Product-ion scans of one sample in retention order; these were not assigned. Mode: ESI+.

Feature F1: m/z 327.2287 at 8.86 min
101.058  130; 103.072  97; 107.086  203; 110.083  97; 125.096  114; 135.115  120;
149.134  96; 171.119  102; 175.165  102; 204.888  135; 218.018  106; 233.896  114;
255.208  101; 271.225  108; 282.095  114; 283.168  106; 325.208  149; 327.229  999

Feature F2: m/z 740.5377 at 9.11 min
95.085  101; 99.079  118; 108.083  116; 111.114  102; 164.005  110; 195.002  200;
231.065  101; 261.143  102; 274.828  92; 318.260  82; 325.216  108; 468.305  96;
497.340  96; 525.357  102; 551.498  999; 552.506  309; 552.609  107; 555.515  110

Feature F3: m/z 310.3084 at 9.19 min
84.118  83; 93.071  79; 95.047  79; 107.087  84; 116.107  134; 119.090  81;
125.096  100; 137.129  79; 142.118  135; 144.134  73; 145.073  80; 163.143  75;
173.101  73; 201.133  115; 204.888  79; 206.822  75; 265.261  74; 310.308  999

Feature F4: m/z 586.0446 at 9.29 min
125.989  125; 186.965  81; 206.967  108; 233.006  75; 249.142  76; 253.975  76;
321.234  79; 347.182  75; 349.969  81; 374.026  79; 393.972  151; 411.979  76;
413.974  141; 455.986  135; 475.991  208; 558.014  999; 559.013  218; 586.044  319

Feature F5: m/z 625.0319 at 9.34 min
331.953  23; 393.968  31; 413.974  25; 455.985  33; 475.992  33; 477.987  59;
540.003  125; 541.006  41; 558.013  46; 622.028  999; 623.030  325

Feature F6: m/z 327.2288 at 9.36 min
88.074  102; 89.058  184; 97.106  100; 103.072  103; 109.105  109; 111.042  108;
121.063  109; 135.082  109; 156.099  116; 163.153  116; 179.109  98; 183.084  98;
245.182  106; 251.166  103; 284.296  136; 285.276  130; 325.212  157; 327.227  999

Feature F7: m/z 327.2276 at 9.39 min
95.085  105; 97.108  118; 109.098  106; 121.104  98; 124.090  83; 148.079  80;
152.976  84; 191.181  87; 209.178  90; 215.107  89; 220.892  98; 235.885  82;
247.119  87; 250.200  79; 256.260  94; 284.289  183; 325.215  178; 327.228  999

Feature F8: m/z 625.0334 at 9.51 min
331.952  23; 393.969  38; 413.973  24; 455.985  29; 475.991  31; 477.987  63;
540.003  115; 541.005  35; 558.014  43; 622.027  999; 623.029  297

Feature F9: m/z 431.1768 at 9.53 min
107.054  69; 125.065  64; 133.081  81; 146.066  58; 161.095  65; 168.051  52;
169.045  50; 176.042  52; 178.995  108; 181.104  53; 201.124  70; 229.136  71;
247.132  51; 263.151  69; 415.148  130; 416.154  201; 429.069  59; 431.178  999

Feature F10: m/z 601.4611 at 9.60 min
111.113  18; 125.989  16; 181.945  15; 187.070  16; 195.115  15; 257.188  16;
267.080  14; 269.258  15; 290.872  17; 301.035  15; 301.169  15; 323.225  15;
555.204  14; 555.387  15; 558.012  46; 559.019  22; 587.558  14; 601.461  999

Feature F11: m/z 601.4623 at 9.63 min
109.098  30; 115.074  25; 149.135  28; 208.044  23; 209.132  29; 244.921  33;
245.142  23; 299.189  23; 321.236  32; 324.198  27; 327.226  29; 329.206  23;
344.226  25; 354.255  26; 511.939  23; 555.406  39; 558.017  73; 601.463  999

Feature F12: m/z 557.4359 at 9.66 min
86.100  14; 92.075  15; 133.086  16; 163.041  15; 177.119  14; 177.146  15;
190.901  18; 198.055  15; 247.200  16; 251.122  16; 298.080  15; 348.179  17;
364.235  19; 385.106  19; 406.658  16; 442.195  16; 555.340  15; 557.434  999

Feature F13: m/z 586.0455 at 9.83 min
107.048  82; 125.991  86; 152.026  107; 175.091  70; 311.954  75; 314.776  79;
321.238  70; 331.964  75; 351.957  119; 352.954  99; 393.971  185; 413.974  123;
475.989  133; 495.998  86; 558.013  999; 559.017  219; 560.005  95; 586.044  398

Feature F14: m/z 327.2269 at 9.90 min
95.095  99; 109.102  89; 137.129  103; 139.112  92; 145.102  133; 149.099  92;
153.071  100; 161.997  103; 165.115  100; 191.179  92; 210.881  116; 215.180  91;
220.874  92; 253.193  91; 281.183  128; 281.961  89; 284.296  125; 327.227  999

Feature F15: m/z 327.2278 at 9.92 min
84.081  123; 121.099  134; 123.117  102; 135.116  169; 164.081  95; 169.101  90;
181.120  97; 182.098  110; 187.116  91; 209.129  110; 223.145  98; 256.261  100;
256.318  111; 264.885  91; 284.298  219; 325.203  118; 325.233  111; 327.226  999

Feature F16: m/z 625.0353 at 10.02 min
393.969  39; 415.972  21; 455.984  38; 475.992  31; 477.988  50; 540.004  122;
541.005  34; 558.014  38; 622.028  999; 623.029  301

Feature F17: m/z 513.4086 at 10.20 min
107.048  72; 121.067  91; 136.123  77; 181.094  69; 189.016  77; 205.187  84;
211.143  117; 221.190  79; 256.261  76; 318.791  141; 325.183  73; 343.222  78;
385.839  75; 425.129  80; 433.353  76; 463.988  78; 470.340  115; 513.407  999

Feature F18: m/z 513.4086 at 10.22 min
97.101  118; 133.087  81; 151.154  78; 182.968  109; 191.104  73; 199.150  78;
228.231  77; 233.179  99; 293.216  93; 297.196  79; 303.229  111; 318.792  82;
321.253  73; 343.219  82; 352.402  73; 379.780  82; 408.773  105; 513.409  999

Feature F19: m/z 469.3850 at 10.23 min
135.123  82; 149.009  87; 203.029  96; 209.124  94; 210.160  99; 216.258  93;
253.051  82; 265.190  79; 275.124  88; 279.172  81; 329.167  88; 369.233  87;
372.337  85; 376.333  82; 381.230  87; 410.415  88; 423.230  84; 469.383  999

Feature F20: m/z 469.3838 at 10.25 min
139.105  71; 142.120  72; 150.949  67; 153.076  78; 155.139  85; 179.176  74;
201.130  66; 217.086  79; 221.131  67; 323.959  72; 351.250  71; 354.270  68;
362.178  83; 367.261  68; 431.142  73; 455.320  69; 466.532  232; 469.385  999

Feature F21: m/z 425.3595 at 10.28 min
93.073  134; 109.109  128; 127.076  125; 139.072  100; 141.107  106; 149.101  113;
167.035  106; 180.988  113; 185.012  97; 257.083  106; 269.088  95; 293.223  98;
309.135  104; 324.312  153; 369.283  104; 377.264  158; 423.300  114; 425.358  999

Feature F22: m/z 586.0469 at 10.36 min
82.029  129; 163.074  93; 201.099  108; 203.125  106; 248.170  124; 256.021  111;
268.994  117; 315.140  100; 351.964  100; 377.371  101; 393.282  106; 455.976  150;
475.988  253; 496.003  130; 543.242  98; 558.013  999; 559.018  113; 586.043  467

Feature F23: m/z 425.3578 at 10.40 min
95.086  116; 101.071  124; 145.107  133; 147.084  123; 151.150  107; 153.985  107;
173.017  111; 192.092  117; 199.092  116; 208.004  129; 213.114  111; 213.984  112;
259.174  114; 261.191  117; 280.169  109; 371.260  116; 385.118  106; 425.357  999

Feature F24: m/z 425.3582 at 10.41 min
119.085  121; 124.091  161; 135.081  149; 144.982  123; 161.042  161; 178.999  131;
181.997  119; 189.009  123; 211.144  163; 214.024  155; 221.193  129; 237.167  127;
245.128  153; 265.200  119; 275.263  117; 289.965  143; 383.219  165; 425.358  999

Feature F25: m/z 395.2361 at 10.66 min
98.978  614; 109.107  655; 110.104  630; 118.984  557; 121.105  630; 124.122  598;
135.103  745; 153.021  549; 155.036  606; 159.001  573; 174.989  999; 211.143  999;
233.126  622; 263.251  647; 264.896  557; 323.256  794; 354.387  565; 395.240  680

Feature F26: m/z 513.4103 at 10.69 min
133.088  73; 193.193  79; 207.011  73; 209.110  68; 227.143  82; 230.000  71;
241.055  68; 256.258  79; 287.176  83; 343.219  123; 344.220  78; 392.975  68;
397.848  71; 415.809  86; 460.352  72; 470.325  109; 470.390  67; 513.411  999

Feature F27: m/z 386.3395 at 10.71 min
95.084  54; 100.073  57; 107.086  58; 129.997  51; 173.080  60; 189.025  52;
190.896  55; 193.014  53; 199.078  51; 199.154  64; 219.064  56; 256.188  51;
296.322  58; 303.243  53; 370.311  59; 372.320  54; 382.124  75; 386.340  999

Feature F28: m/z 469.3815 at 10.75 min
78.042  68; 111.111  61; 148.014  78; 162.046  58; 184.983  66; 193.000  80;
213.010  64; 264.071  59; 272.146  59; 272.911  58; 281.095  79; 287.171  175;
304.154  59; 341.192  75; 369.268  66; 444.268  58; 452.352  58; 469.383  999

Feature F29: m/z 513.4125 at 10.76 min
95.084  76; 112.075  81; 116.995  84; 118.075  87; 124.085  83; 210.948  75;
214.138  81; 257.191  101; 287.176  118; 318.789  106; 321.239  72; 327.228  107;
442.798  94; 455.295  89; 469.373  131; 470.383  168; 510.349  76; 513.410  999

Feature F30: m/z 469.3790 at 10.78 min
62.942  81; 140.066  67; 167.022  75; 171.007  74; 173.028  69; 201.012  113;
203.177  79; 213.046  68; 243.211  69; 287.176  183; 291.172  77; 331.194  79;
339.178  117; 343.226  72; 421.246  68; 428.272  70; 466.541  77; 469.385  999

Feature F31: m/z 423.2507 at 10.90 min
80.949  447; 126.968  461; 131.003  538; 139.999  438; 160.989  730; 170.994  999;
172.991  584; 173.012  812; 174.992  817; 176.983  493; 181.048  602; 184.984  780;
185.010  479; 201.042  442; 221.056  452; 249.114  493; 361.204  447; 377.221  584

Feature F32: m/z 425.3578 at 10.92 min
116.111  163; 139.004  196; 149.017  154; 158.995  226; 167.038  290; 170.993  184;
173.007  319; 174.994  163; 176.984  205; 184.986  229; 186.980  236; 189.004  150;
199.026  177; 213.013  147; 215.038  208; 227.052  173; 341.194  156; 425.358  999

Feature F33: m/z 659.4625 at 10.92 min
85.098  49; 121.068  41; 149.026  45; 151.094  43; 155.120  41; 183.149  40;
201.094  49; 211.153  49; 232.116  45; 274.901  41; 275.168  39; 291.241  47;
305.112  39; 419.248  95; 438.197  50; 494.351  41; 615.467  39; 659.462  999

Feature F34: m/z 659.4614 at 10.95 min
99.081  47; 110.106  60; 163.108  55; 211.144  126; 267.003  51; 323.119  51;
327.223  49; 337.109  48; 341.044  48; 365.132  55; 368.963  51; 420.258  66;
421.244  55; 491.275  78; 633.193  58; 647.993  48; 657.442  51; 659.464  999

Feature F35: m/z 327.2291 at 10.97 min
115.965  138; 117.960  151; 133.977  135; 192.877  153; 210.885  321; 215.891  264;
217.887  126; 220.867  285; 222.859  273; 228.899  122; 230.868  135; 233.899  403;
235.899  116; 243.887  116; 244.885  120; 257.888  117; 325.207  358; 327.231  999

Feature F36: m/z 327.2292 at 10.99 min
115.964  278; 116.969  133; 126.967  95; 210.883  161; 215.890  107; 217.888  202;
220.867  231; 222.864  202; 223.861  92; 228.890  202; 230.865  149; 233.897  258;
235.896  125; 243.888  132; 246.896  98; 261.893  197; 325.207  95; 327.228  999

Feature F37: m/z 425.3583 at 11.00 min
115.965  230; 142.996  490; 155.037  230; 156.982  428; 170.996  527; 173.011  391;
174.991  428; 177.008  236; 183.047  310; 184.986  360; 185.009  492; 187.000  325;
195.075  234; 199.030  230; 200.999  385; 343.196  258; 359.211  238; 425.359  999

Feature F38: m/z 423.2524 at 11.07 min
143.000  945; 145.020  652; 153.023  539; 156.981  972; 158.993  914; 165.022  534;
170.994  860; 172.999  695; 174.990  818; 176.982  539; 181.054  796; 184.987  999;
187.028  550; 189.007  791; 199.002  695; 199.026  994; 215.051  523; 341.196  972

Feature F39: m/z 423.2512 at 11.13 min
155.009  314; 156.980  352; 158.996  482; 164.992  328; 168.048  317; 170.993  999;
172.987  320; 173.010  468; 174.993  623; 184.987  531; 185.012  471; 189.007  709;
197.038  298; 197.067  330; 198.996  344; 203.026  374; 213.042  309; 341.194  474

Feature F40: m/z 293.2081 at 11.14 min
115.964  999; 117.960  633; 118.968  89; 119.957  136; 125.958  128; 128.963  94;
133.973  79; 145.973  80; 151.008  120; 175.110  79; 197.958  77; 198.868  82;
199.872  81; 213.936  75; 229.957  99; 231.949  128; 273.151  80; 291.262  129

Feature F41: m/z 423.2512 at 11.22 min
118.984  484; 131.001  420; 143.001  373; 170.995  999; 172.991  518; 173.012  552;
176.982  383; 181.050  481; 184.984  696; 185.012  800; 186.980  592; 195.068  653;
199.031  410; 237.112  417; 321.147  430; 341.194  424; 359.207  464; 360.205  424

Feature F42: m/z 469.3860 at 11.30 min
124.087  87; 139.070  88; 158.999  91; 168.034  96; 169.031  101; 170.999  99;
179.001  83; 185.010  137; 189.003  164; 203.021  111; 207.031  87; 207.068  100;
293.112  97; 339.182  199; 341.178  138; 466.291  91; 467.323  85; 469.388  999

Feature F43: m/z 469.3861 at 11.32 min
128.966  60; 156.980  60; 165.017  52; 172.989  117; 174.989  51; 180.996  79;
187.016  53; 195.046  80; 199.024  94; 200.990  92; 215.034  60; 218.080  52;
231.250  63; 269.161  58; 339.188  80; 423.284  55; 435.745  54; 469.384  999

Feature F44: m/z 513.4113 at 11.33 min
124.085  61; 144.101  70; 160.985  60; 181.946  63; 212.130  62; 241.067  76;
241.895  64; 253.124  59; 256.263  101; 283.264  142; 287.173  76; 311.152  66;
349.242  78; 426.365  62; 468.259  78; 469.381  64; 511.387  61; 513.411  999

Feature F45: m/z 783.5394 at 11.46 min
108.086  547; 117.093  444; 186.125  781; 321.232  419; 409.272  460; 409.775  411;
447.311  436; 448.307  358; 467.803  403; 496.338  415; 505.319  333; 621.422  325;
641.938  452; 679.458  362; 719.484  366; 737.515  333; 777.521  333; 783.528  999

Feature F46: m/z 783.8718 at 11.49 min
175.128  237; 186.124  457; 195.003  251; 342.717  218; 380.230  210; 381.247  186;
389.245  201; 400.261  218; 452.256  206; 467.310  283; 496.326  428; 496.832  254;
554.369  215; 554.872  206; 563.369  201; 680.497  208; 737.491  220; 783.869  999

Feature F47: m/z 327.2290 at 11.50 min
115.967  155; 116.973  165; 192.874  155; 194.866  188; 202.865  114; 203.884  112;
210.880  175; 212.877  115; 215.891  415; 220.870  124; 230.865  122; 233.899  154;
238.881  139; 240.875  122; 243.883  190; 263.891  117; 325.216  116; 327.229  999

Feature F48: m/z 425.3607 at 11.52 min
118.969  188; 147.010  175; 153.022  259; 157.015  176; 170.997  320; 172.988  277;
173.009  274; 174.992  291; 176.991  163; 184.986  180; 185.012  237; 187.006  166;
189.006  418; 191.002  217; 195.070  149; 199.024  183; 211.095  154; 425.359  999

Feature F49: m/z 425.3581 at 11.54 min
98.976  208; 131.002  239; 158.994  319; 170.998  246; 173.011  409; 175.001  428;
181.053  193; 184.986  193; 185.011  285; 185.987  203; 187.025  239; 189.004  250;
195.070  216; 199.025  471; 213.043  207; 215.039  212; 255.088  244; 425.358  999

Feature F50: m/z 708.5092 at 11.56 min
363.161  57; 383.139  53; 439.200  135; 440.205  43; 495.265  695; 496.267  235;
497.274  87; 551.328  898; 552.328  481; 553.338  110; 607.388  999; 608.393  343;
609.398  148; 663.453  819; 663.554  40; 664.450  455; 665.460  89; 706.483  59

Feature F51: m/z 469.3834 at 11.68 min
153.004  187; 158.979  142; 170.994  176; 176.011  162; 176.993  168; 187.004  261;
189.007  210; 213.085  145; 227.050  157; 233.074  138; 237.103  140; 241.111  204;
301.126  140; 339.178  170; 341.176  176; 359.189  232; 466.530  151; 469.387  999

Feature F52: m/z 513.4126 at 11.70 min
87.051  93; 137.087  75; 179.003  73; 189.030  82; 200.216  74; 211.205  68;
215.012  72; 231.096  74; 241.936  74; 256.262  130; 261.070  70; 283.265  122;
336.807  66; 343.220  110; 345.232  70; 361.147  66; 363.785  76; 513.411  999

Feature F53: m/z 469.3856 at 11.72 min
170.993  104; 176.061  82; 189.001  94; 199.027  79; 201.015  87; 227.062  98;
228.040  79; 238.934  84; 269.076  83; 303.078  88; 337.163  114; 338.104  83;
339.188  98; 357.196  116; 401.128  83; 421.193  80; 467.404  102; 469.384  999

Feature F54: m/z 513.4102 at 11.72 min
90.978  82; 158.976  75; 167.056  85; 211.115  81; 218.077  76; 247.252  75;
256.263  93; 257.285  80; 283.259  106; 284.170  71; 286.964  84; 343.219  154;
351.248  123; 374.240  75; 453.770  72; 489.903  73; 511.388  72; 513.409  999

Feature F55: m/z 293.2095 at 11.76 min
81.069  101; 100.957  101; 115.897  98; 115.965  999; 117.961  435; 119.954  185;
133.977  88; 141.098  85; 151.113  97; 205.157  88; 211.944  218; 226.864  101;
229.954  248; 247.204  98; 247.963  115; 249.972  84; 254.083  87; 291.261  98

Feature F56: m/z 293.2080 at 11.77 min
104.996  104; 105.079  98; 115.964  999; 115.991  95; 116.971  153; 117.960  825;
119.955  314; 121.101  92; 126.965  92; 133.103  91; 135.970  148; 145.100  92;
164.076  111; 211.946  157; 229.959  165; 264.105  122; 265.122  98; 291.273  108

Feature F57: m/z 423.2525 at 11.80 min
142.999  391; 153.020  450; 158.994  404; 167.039  425; 169.051  416; 170.993  999;
174.989  699; 177.013  537; 184.986  637; 185.012  437; 187.033  591; 189.005  699;
199.000  629; 200.997  383; 203.020  383; 213.042  529; 360.219  429; 421.255  782

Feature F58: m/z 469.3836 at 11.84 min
137.024  73; 140.071  67; 142.998  66; 146.004  74; 170.993  82; 185.015  73;
191.000  87; 194.927  62; 199.023  93; 203.025  104; 213.040  85; 224.107  63;
243.255  69; 259.108  77; 301.215  87; 309.171  64; 341.176  74; 469.384  999

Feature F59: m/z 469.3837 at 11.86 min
85.098  65; 140.066  81; 140.987  87; 156.977  75; 161.988  79; 172.990  102;
176.983  108; 178.985  81; 187.009  75; 195.068  80; 199.025  105; 202.998  87;
227.029  72; 227.056  69; 249.118  66; 294.127  68; 466.548  67; 469.386  999

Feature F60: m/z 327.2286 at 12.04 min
98.967  119; 116.975  155; 117.964  109; 128.962  111; 194.868  112; 203.897  175;
210.884  240; 215.887  243; 216.882  123; 222.863  165; 228.894  113; 230.867  124;
233.898  255; 235.897  136; 243.886  172; 261.891  123; 325.215  189; 327.227  999

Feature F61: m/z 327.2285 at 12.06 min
115.962  113; 116.970  88; 118.969  108; 192.874  191; 210.883  230; 215.888  104;
217.885  151; 220.866  178; 222.861  87; 228.892  95; 230.869  80; 231.868  74;
233.900  132; 234.898  121; 235.898  73; 240.869  95; 261.895  121; 327.230  999

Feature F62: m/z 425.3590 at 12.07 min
116.974  128; 130.999  157; 153.021  174; 167.035  120; 168.032  121; 170.994  202;
174.989  308; 176.984  184; 177.001  133; 181.047  144; 184.984  155; 185.010  268;
199.025  272; 203.028  121; 205.013  131; 241.071  138; 339.196  179; 425.359  999

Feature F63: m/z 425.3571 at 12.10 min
156.977  146; 158.994  140; 159.034  158; 169.006  141; 170.992  221; 173.011  169;
174.991  228; 177.010  140; 184.987  331; 185.010  299; 189.007  140; 195.066  163;
199.000  261; 199.026  163; 241.068  152; 339.189  140; 343.196  154; 425.359  999

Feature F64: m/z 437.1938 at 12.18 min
84.047  144; 113.060  151; 118.086  113; 131.003  129; 140.003  136; 145.011  138;
152.974  116; 158.996  115; 169.008  120; 171.026  138; 183.026  120; 187.013  129;
274.901  126; 313.166  162; 315.178  135; 327.216  116; 389.171  115; 437.192  999

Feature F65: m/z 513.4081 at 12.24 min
90.980  53; 139.113  79; 189.058  53; 199.030  70; 199.086  57; 212.904  56;
246.071  53; 256.266  89; 275.284  55; 283.268  183; 283.299  57; 284.274  59;
311.289  66; 343.224  60; 397.243  57; 411.250  62; 470.369  55; 513.412  999

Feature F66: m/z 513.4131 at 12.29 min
102.091  68; 175.086  62; 233.041  65; 233.125  70; 235.243  61; 239.086  81;
256.259  158; 256.300  67; 267.936  66; 283.258  143; 283.326  66; 284.176  79;
343.221  107; 395.135  77; 509.376  71; 511.518  69; 511.797  62; 513.411  999

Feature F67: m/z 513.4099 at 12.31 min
124.087  90; 125.099  103; 160.078  106; 200.067  79; 253.096  92; 256.265  220;
257.281  94; 274.269  101; 275.053  93; 276.000  83; 283.268  249; 284.271  75;
313.140  100; 343.220  141; 351.255  87; 363.137  94; 411.145  75; 513.413  999

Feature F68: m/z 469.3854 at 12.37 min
105.067  68; 118.982  99; 145.019  118; 155.017  78; 167.033  66; 183.036  66;
187.038  83; 190.998  94; 192.994  66; 197.019  67; 213.038  74; 218.891  71;
243.069  67; 337.165  96; 341.151  76; 425.139  67; 426.509  69; 469.387  999

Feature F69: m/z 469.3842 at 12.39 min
155.014  83; 157.030  79; 170.996  98; 176.008  94; 183.017  84; 185.004  78;
187.001  96; 189.005  162; 191.000  83; 195.068  79; 201.020  125; 203.004  80;
209.084  112; 215.108  82; 225.039  111; 233.839  78; 467.256  83; 469.385  999

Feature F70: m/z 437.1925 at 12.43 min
89.054  122; 151.023  109; 159.119  115; 169.038  122; 174.989  108; 187.038  106;
189.007  132; 193.077  111; 218.104  113; 273.141  108; 309.125  122; 313.157  106;
315.162  108; 327.227  175; 370.194  111; 372.166  127; 394.297  106; 437.194  999

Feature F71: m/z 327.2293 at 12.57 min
107.049  73; 117.958  82; 210.885  155; 215.890  230; 217.882  100; 220.865  235;
222.865  84; 228.893  163; 230.868  181; 232.860  117; 233.900  222; 238.880  120;
243.886  187; 245.881  76; 256.890  92; 261.892  109; 263.887  87; 327.229  999

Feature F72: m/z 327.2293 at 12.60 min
115.963  100; 116.970  132; 126.968  102; 194.866  100; 210.884  170; 212.880  122;
215.891  234; 216.893  101; 220.874  129; 228.896  108; 233.900  284; 235.895  207;
238.879  111; 240.875  118; 243.884  186; 245.881  90; 325.211  101; 327.229  999

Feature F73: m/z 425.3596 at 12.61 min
116.982  113; 139.117  119; 140.983  143; 150.987  126; 155.004  114; 158.033  150;
158.995  138; 173.015  160; 174.989  194; 181.050  260; 185.010  206; 189.008  239;
199.025  184; 254.093  113; 339.180  119; 341.197  120; 423.236  116; 425.360  999

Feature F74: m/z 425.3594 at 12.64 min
169.038  151; 170.995  341; 173.011  172; 176.989  144; 181.027  174; 187.008  151;
189.006  165; 199.002  165; 199.029  178; 203.025  142; 213.043  265; 225.052  176;
237.121  144; 239.058  158; 243.089  176; 295.130  149; 335.154  181; 425.358  999

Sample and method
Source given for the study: environmental samples
MS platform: maXis
Preparation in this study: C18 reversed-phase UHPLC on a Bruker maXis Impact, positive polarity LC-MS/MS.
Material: bacterial isolate
Setting: cave
Study: Cave Bacteria Metabolic Profiling
Tags: Cave Bacteria
